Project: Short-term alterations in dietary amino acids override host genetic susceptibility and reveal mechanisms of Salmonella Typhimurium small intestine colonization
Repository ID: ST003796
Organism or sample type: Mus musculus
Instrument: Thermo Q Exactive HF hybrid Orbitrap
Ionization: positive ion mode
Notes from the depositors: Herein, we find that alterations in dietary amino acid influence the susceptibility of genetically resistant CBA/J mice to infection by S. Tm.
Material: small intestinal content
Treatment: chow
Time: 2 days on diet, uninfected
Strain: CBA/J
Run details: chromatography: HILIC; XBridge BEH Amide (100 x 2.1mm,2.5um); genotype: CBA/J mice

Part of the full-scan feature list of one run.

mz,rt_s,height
378.212,74,6.9e6
362.217,75,4.7e6
271.060,76,6.5e6
334.186,77,7.1e6
315.253,78,3.3e7
297.242,78,3.1e7
279.232,78,1.8e7
318.191,78,3.9e6
488.276,79,5.7e6
285.076,79,3.9e6
255.065,80,1.9e7
351.017,80,1.1e7
244.191,83,8.1e6
226.180,83,7.6e6
207.159,83,1.6e7
595.349,84,6.1e6
224.186,84,5.7e6
333.263,84,4.9e6
335.022,86,1.1e7
441.202,87,7.9e6
251.185,87,6.3e6
564.357,92,2.0e7
426.321,92,6.8e6
130.159,93,6.1e6
534.346,93,5.2e6
347.298,93,4.1e8
520.340,93,8.7e6
496.340,93,8.5e6
130.159,93,6.7e6
550.341,94,2.0e7
130.159,94,5.8e6
515.315,94,2.5e7
534.310,94,4.3e6
498.288,95,5.0e6
501.308,96,8.5e6
500.304,96,3.0e7
517.331,97,4.7e7
464.283,97,1.1e7
482.294,97,8.8e6
496.273,99,5.2e6
